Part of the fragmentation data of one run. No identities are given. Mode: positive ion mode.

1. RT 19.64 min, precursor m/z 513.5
257.3 5 | 363.4 5 | 381.4 47 | 399.4 18
417.5 21 | 435.5 100 | 453.5 100 | 477.5 4
495.4 80

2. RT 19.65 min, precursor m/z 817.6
417.4 19 | 435.5 23 | 477.6 7 | 495.5 10
713.5 5 | 738.7 7 | 739.7 12 | 755.7 5
757.6 100 | 773.6 8 | 799.6 33

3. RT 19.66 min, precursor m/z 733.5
418.6 9 | 419.6 13 | 435.6 11 | 436.5 8
437.4 21 | 479.6 6 | 496.4 4 | 497.5 7
655.6 8 | 671.6 4 | 672.7 15 | 673.6 100
715.5 17

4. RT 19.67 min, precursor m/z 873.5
509.5 7 | 551.5 41 | 569.6 62 | 707.8 6
725.7 27 | 741.5 6 | 749.4 5 | 751.7 5
767.7 19 | 769.7 15 | 785.6 37 | 787.6 11
811.8 42 | 813.6 22 | 827.7 14 | 829.6 78
837.7 11 | 855.6 100

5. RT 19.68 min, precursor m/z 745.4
413.5 7 | 431.3 12 | 449.4 12 | 509.4 6
613.3 4 | 631.6 4 | 656.9 5 | 667.6 22
684.9 5 | 685.6 27 | 686.5 6 | 689.0 9
701.6 34 | 727.7 100 | 745.7 21

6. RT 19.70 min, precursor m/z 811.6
643.7 9 | 685.6 71 | 707.6 4 | 723.5 5
725.6 97 | 767.5 100

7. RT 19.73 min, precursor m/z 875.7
769.7 6 | 787.7 9 | 813.6 18 | 831.7 17
857.6 100

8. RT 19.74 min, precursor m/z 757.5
479.5 7 | 521.6 8 | 539.5 9 | 593.6 22
653.5 89 | 671.6 6 | 697.6 55 | 713.6 100

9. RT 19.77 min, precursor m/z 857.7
535.6 22 | 553.5 13 | 691.6 6 | 709.6 26
727.5 7 | 743.7 4 | 751.6 40 | 753.6 14
769.0 5 | 769.7 65 | 771.7 8 | 797.6 14
813.6 100

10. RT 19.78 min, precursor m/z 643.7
210.6 6 | 275.2 6 | 395.1 6 | 405.4 7
433.4 8 | 451.6 26 | 493.5 23 | 494.6 8
511.6 18 | 527.6 96 | 528.6 32 | 565.3 7
572.0 12 | 583.5 24 | 597.6 7 | 625.7 100
626.6 10 | 643.6 58

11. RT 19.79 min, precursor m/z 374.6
119.0 19 | 254.3 76 | 255.3 44 | 256.2 10
282.3 100 | 283.4 9

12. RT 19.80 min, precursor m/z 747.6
304.6 5 | 317.5 5 | 379.4 12 | 397.5 7
415.5 9 | 433.5 31 | 451.5 40 | 469.5 11
493.4 8 | 511.4 12 | 669.5 31 | 687.5 26
689.0 7 | 690.6 5 | 703.7 12 | 724.4 9
729.5 100 | 739.7 11

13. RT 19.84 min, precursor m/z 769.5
491.5 5 | 551.5 31 | 665.5 37 | 709.6 42
725.6 100

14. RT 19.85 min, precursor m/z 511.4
361.5 4 | 377.5 5 | 379.5 8 | 397.5 11
415.5 11 | 433.4 50 | 451.4 100 | 475.5 8
493.6 53

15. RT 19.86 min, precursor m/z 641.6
439.4 6 | 473.6 5 | 477.6 9 | 491.5 46
492.6 14 | 508.9 5 | 509.6 28 | 510.4 9
525.5 100 | 526.5 24 | 551.6 13 | 555.7 6
611.5 35 | 612.5 17 | 623.7 34 | 626.6 55
627.7 16 | 641.6 20

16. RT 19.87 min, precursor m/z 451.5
307.3 4 | 335.5 5 | 361.4 5 | 377.4 8
379.4 12 | 381.5 5 | 393.5 8 | 405.4 6
415.5 17 | 423.5 7 | 433.5 100

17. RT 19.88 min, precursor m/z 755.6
433.5 17 | 451.5 4 | 667.6 38 | 711.7 100

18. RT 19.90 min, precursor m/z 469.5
361.4 4 | 379.4 8 | 381.4 4 | 397.5 11
433.5 18 | 451.5 100

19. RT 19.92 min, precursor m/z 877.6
665.6 6 | 707.7 40 | 747.4 59 | 789.4 93
791.5 5 | 833.4 100 | 859.8 15

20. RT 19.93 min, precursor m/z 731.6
417.4 22 | 435.4 40 | 453.4 8 | 477.4 10
495.5 17 | 635.6 6 | 653.5 8 | 671.6 100
687.6 6 | 713.6 12

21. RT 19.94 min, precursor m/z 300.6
85.8 9 | 103.9 15 | 242.2 100 | 243.4 13

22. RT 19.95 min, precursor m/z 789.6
727.7 56 | 745.6 61 | 771.6 100

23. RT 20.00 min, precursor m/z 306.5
90.9 12 | 91.9 12 | 212.2 19 | 213.3 100
214.2 83

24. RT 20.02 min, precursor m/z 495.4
363.4 6 | 381.4 9 | 417.5 21 | 435.5 100
477.5 13

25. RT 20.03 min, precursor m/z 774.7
283.4 10 | 416.7 11 | 452.3 14 | 469.4 15
548.6 12 | 556.5 16 | 635.4 11 | 668.8 15
669.9 18 | 686.8 10 | 688.8 11 | 714.5 11
721.3 20 | 728.7 20 | 730.7 100 | 756.3 36
762.5 23 | 774.8 38

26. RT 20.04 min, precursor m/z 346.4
132.9 100 | 211.4 7 | 212.3 6 | 214.3 78
258.0 6 | 302.0 29

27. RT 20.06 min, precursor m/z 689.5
363.5 6 | 377.5 8 | 381.4 32 | 399.5 73
407.6 5 | 413.4 6 | 417.5 10 | 435.5 35
453.5 57 | 471.6 11 | 489.4 6 | 555.9 4
567.9 7 | 617.5 29 | 645.6 8 | 671.5 100
672.6 6 | 678.9 5

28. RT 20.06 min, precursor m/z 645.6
304.4 23 | 417.6 6 | 435.5 27 | 453.5 12
477.6 7 | 495.1 8 | 495.7 23 | 528.4 8
529.7 21 | 531.4 10 | 567.6 29 | 571.6 6
584.5 6 | 585.5 64 | 586.6 100 | 615.8 9
627.6 24 | 645.7 11

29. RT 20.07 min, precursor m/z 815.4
415.5 8 | 433.5 15 | 475.5 8 | 493.4 6
693.6 8 | 701.6 5 | 711.6 9 | 727.8 14
737.5 19 | 753.6 4 | 755.5 71 | 771.6 47
772.7 5 | 797.5 100

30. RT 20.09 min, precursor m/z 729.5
363.4 7 | 377.4 5 | 415.5 10 | 433.4 19
451.6 17 | 475.5 15 | 493.4 16 | 625.6 7
651.7 21 | 667.6 4 | 669.5 65 | 685.6 27
711.6 100

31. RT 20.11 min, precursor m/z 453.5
239.2 5 | 257.3 5 | 363.4 11 | 365.6 8
381.5 16 | 383.5 8 | 385.4 7 | 407.4 10
417.5 16 | 425.6 9 | 435.5 100

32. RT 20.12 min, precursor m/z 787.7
551.6 23 | 569.6 44 | 725.7 48 | 743.7 85
769.6 100

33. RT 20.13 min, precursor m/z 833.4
427.5 42 | 433.8 15 | 451.7 16 | 493.4 19
633.1 42 | 703.9 12 | 743.7 16 | 755.1 12
767.8 17 | 773.5 16 | 786.6 15 | 789.6 18
797.8 23 | 804.6 23 | 807.7 16 | 810.3 32
815.6 100 | 833.8 24

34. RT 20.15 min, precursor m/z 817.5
305.2 5 | 417.6 12 | 435.5 19 | 453.5 5
477.6 6 | 495.4 7 | 713.8 6 | 729.7 5
739.6 21 | 755.7 7 | 757.5 100 | 773.8 19
799.7 66

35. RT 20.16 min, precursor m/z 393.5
126.0 11 | 268.4 4 | 290.2 100 | 335.5 99
393.4 9

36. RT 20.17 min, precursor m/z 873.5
536.6 8 | 551.6 47 | 569.6 100 | 767.6 20
785.7 23 | 811.6 38 | 829.5 55 | 855.6 59

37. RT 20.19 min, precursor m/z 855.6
491.6 7 | 551.6 57 | 647.6 11 | 697.6 6
707.6 31 | 725.6 7 | 741.7 8 | 751.6 26
767.6 56 | 769.7 4 | 793.6 5 | 795.6 17
811.6 100 | 837.6 7

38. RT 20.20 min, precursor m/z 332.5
117.0 8 | 118.9 90 | 164.1 44 | 212.2 100
214.3 8 | 240.3 10

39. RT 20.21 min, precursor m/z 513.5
381.4 6 | 399.3 13 | 417.5 17 | 435.5 52
453.4 77 | 495.4 100

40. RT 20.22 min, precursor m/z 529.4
379.4 9 | 397.4 15 | 415.4 9 | 433.4 21
451.6 30 | 469.5 14 | 493.5 17 | 511.4 100

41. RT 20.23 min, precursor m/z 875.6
553.6 10 | 769.6 52 | 787.7 41 | 813.6 93
831.6 99 | 857.6 100

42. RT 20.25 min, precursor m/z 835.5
301.3 10 | 513.3 10 | 641.3 100 | 666.4 12
723.7 15 | 735.3 92 | 735.9 13 | 747.8 26
775.5 13 | 791.5 32 | 796.5 9 | 811.9 20
814.8 9 | 815.7 10 | 817.6 37 | 818.5 21
820.1 17 | 824.1 10

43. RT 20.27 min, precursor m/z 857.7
535.6 7 | 551.6 10 | 552.7 16 | 553.6 15
699.6 6 | 709.5 25 | 727.6 6 | 753.7 11
769.6 67 | 795.6 6 | 797.6 20 | 812.9 10
813.6 100 | 839.6 12

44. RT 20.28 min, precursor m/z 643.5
415.4 8 | 433.4 21 | 451.6 21 | 475.6 11
493.5 14 | 565.6 22 | 583.6 100 | 625.6 51

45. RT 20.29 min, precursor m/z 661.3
219.3 19 | 379.2 29 | 409.7 42 | 479.6 21
515.6 31 | 529.6 22 | 533.8 34 | 545.0 19
601.0 36 | 602.9 41 | 615.0 25 | 617.2 23
625.6 17 | 632.4 36 | 633.3 24 | 640.1 100
643.7 51 | 651.9 41

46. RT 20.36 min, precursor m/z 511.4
257.4 5 | 277.7 5 | 353.5 4 | 379.4 8
397.4 6 | 415.5 7 | 433.5 49 | 451.6 100
475.4 6 | 493.4 45

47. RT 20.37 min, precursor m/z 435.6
235.3 6 | 239.1 23 | 241.2 7 | 291.4 7
319.3 12 | 321.4 8 | 337.5 6 | 345.3 6
347.4 8 | 349.3 6 | 363.4 27 | 365.4 17
375.5 7 | 377.4 8 | 379.3 8 | 399.5 8
407.5 18 | 417.6 100

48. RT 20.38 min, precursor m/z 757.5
407.4 5 | 417.6 4 | 435.5 31 | 453.4 11
653.7 8 | 669.7 39 | 671.5 5 | 683.6 6
685.6 6 | 695.6 10 | 713.7 100 | 727.7 15
739.5 11

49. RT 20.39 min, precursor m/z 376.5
114.9 5 | 116.9 4 | 134.9 21 | 240.2 100
242.4 41

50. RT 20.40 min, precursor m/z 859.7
495.5 4 | 537.7 6 | 651.7 7 | 709.6 5
710.8 11 | 711.7 30 | 729.7 8 | 755.6 24
769.7 8 | 770.8 6 | 771.7 72 | 773.6 7
799.6 18 | 813.6 7 | 814.7 4 | 815.7 100
859.8 5

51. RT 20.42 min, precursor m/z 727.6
509.4 100 | 623.7 13 | 641.6 7 | 667.6 14
683.6 94 | 709.6 5

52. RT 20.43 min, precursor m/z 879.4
667.7 77 | 707.6 6 | 709.7 25 | 749.0 7
749.6 100 | 791.5 14 | 793.6 6 | 835.6 41

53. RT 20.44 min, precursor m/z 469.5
255.3 5 | 259.2 7 | 285.4 5 | 379.3 6
397.5 11 | 415.4 6 | 433.5 42 | 451.5 100

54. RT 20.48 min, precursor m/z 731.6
365.6 4 | 417.4 18 | 435.6 39 | 452.5 4
453.6 11 | 477.6 7 | 495.4 10 | 627.8 5
653.6 22 | 670.7 7 | 671.6 100 | 672.8 6
687.6 8 | 713.1 5 | 713.7 16

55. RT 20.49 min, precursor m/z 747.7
339.6 17 | 433.5 18 | 451.5 20 | 511.6 17
615.5 13 | 641.6 13 | 661.6 22 | 669.6 29
673.7 15 | 686.7 14 | 687.8 64 | 689.5 14
703.7 39 | 711.6 27 | 717.1 15 | 729.5 100
741.5 20 | 747.8 14

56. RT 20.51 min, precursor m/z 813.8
327.2 4 | 509.4 9 | 665.6 7 | 707.6 4
709.7 3 | 725.6 22 | 751.6 18 | 753.5 4
769.5 69 | 791.5 3 | 795.6 27 | 813.7 100

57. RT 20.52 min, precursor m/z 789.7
571.6 10 | 703.7 7 | 704.7 5 | 727.6 41
745.1 4 | 745.8 69 | 771.7 100

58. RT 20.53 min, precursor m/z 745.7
267.2 8 | 441.4 5 | 607.7 4 | 613.5 36
614.5 9 | 627.5 16 | 667.6 22 | 668.6 9
685.6 100 | 686.6 25 | 687.7 8 | 727.6 27
745.8 6

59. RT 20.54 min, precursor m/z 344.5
102.0 30 | 119.9 72 | 241.2 5 | 282.5 8
300.5 100 | 301.7 6 | 326.3 5 | 327.4 5

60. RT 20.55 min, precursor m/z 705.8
363.4 7 | 381.4 7 | 399.5 5 | 417.4 14
435.5 25 | 453.6 13 | 495.6 15 | 513.6 7
531.4 7 | 567.5 5 | 573.4 11 | 585.5 13
591.4 8 | 627.6 10 | 645.6 40 | 687.6 100

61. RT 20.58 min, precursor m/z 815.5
415.4 6 | 433.5 12 | 451.5 5 | 475.5 7
493.5 7 | 667.6 5 | 693.7 6 | 701.5 4
711.6 10 | 727.7 13 | 737.6 26 | 753.7 5
755.6 40 | 771.6 22 | 797.6 100

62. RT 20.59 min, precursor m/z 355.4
185.1 17 | 243.2 10 | 267.1 100 | 268.0 10
281.7 6 | 284.9 8 | 287.2 6 | 293.7 9
295.1 5 | 296.6 16 | 299.3 7 | 309.7 7
314.3 7 | 337.4 9

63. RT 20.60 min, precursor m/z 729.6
493.6 6 | 511.6 5 | 625.7 14 | 669.6 28
685.6 100

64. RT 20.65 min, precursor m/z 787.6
551.6 28 | 569.6 83 | 665.7 7 | 683.7 13
701.5 5 | 709.6 6 | 725.7 58 | 727.6 11
742.5 5 | 743.6 100 | 746.8 7 | 769.6 89
776.3 4

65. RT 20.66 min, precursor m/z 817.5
399.5 4 | 417.4 15 | 435.4 24 | 453.5 4
477.6 7 | 495.6 8 | 739.6 11 | 757.6 100
799.6 15

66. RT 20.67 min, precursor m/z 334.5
116.9 8 | 118.1 9 | 118.9 43 | 119.9 61
121.0 16 | 212.3 32 | 213.2 100 | 214.2 73
215.3 7 | 216.3 6

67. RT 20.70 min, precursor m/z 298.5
158.1 64 | 186.2 100 | 187.2 6 | 298.5 15

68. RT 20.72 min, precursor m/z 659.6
255.4 31 | 335.3 22 | 373.0 21 | 389.3 64
425.1 28 | 431.6 44 | 438.5 37 | 510.6 31
518.5 33 | 543.4 60 | 588.6 20 | 601.4 51
612.0 31 | 625.0 22 | 641.5 89 | 645.1 97
647.6 100 | 651.4 32

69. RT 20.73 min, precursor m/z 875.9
769.7 11 | 787.8 10 | 813.6 26 | 831.7 25
857.6 100

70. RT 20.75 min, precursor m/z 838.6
595.7 25 | 629.5 25 | 677.8 17 | 708.9 72
721.1 100 | 723.1 53 | 724.7 33 | 743.6 23
744.5 81 | 752.9 35 | 771.0 80 | 780.6 72
787.2 42 | 790.5 56 | 795.2 19 | 812.3 29
824.1 78 | 829.6 52

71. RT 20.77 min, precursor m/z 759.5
281.3 30 | 437.5 29 | 613.7 29 | 628.0 49
661.8 30 | 671.2 26 | 699.6 38 | 701.6 69
708.5 30 | 715.6 100 | 729.8 28 | 732.1 32
735.0 24 | 740.1 40 | 742.0 81 | 744.9 86
747.0 47 | 747.6 86

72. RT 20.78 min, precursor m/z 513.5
259.4 4 | 379.6 7 | 381.4 20 | 399.4 17
417.6 20 | 435.4 70 | 451.6 4 | 453.5 100
495.5 64

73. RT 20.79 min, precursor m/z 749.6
259.3 21 | 283.6 16 | 328.5 16 | 435.6 33
629.2 16 | 653.5 14 | 663.6 50 | 671.5 13
681.2 14 | 691.2 18 | 692.7 13 | 703.4 19
704.4 34 | 705.6 24 | 725.1 14 | 729.6 18
730.5 28 | 731.6 100

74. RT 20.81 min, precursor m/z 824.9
310.7 18 | 469.4 18 | 607.6 40 | 678.8 31
709.0 81 | 738.1 18 | 762.5 35 | 765.8 43
779.8 41 | 781.1 60 | 781.9 40 | 797.1 100
802.3 40 | 805.4 44 | 806.8 98 | 810.4 91
812.8 34 | 813.9 24

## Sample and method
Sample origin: Actaea racemosa
Mass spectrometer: LTQ XL
Sample: material: seed extract
Title: Analysis of botanicals and botanical supplements by LC-MS/MS-based molecular networking: approaches for annotating plant metabolites and authentication
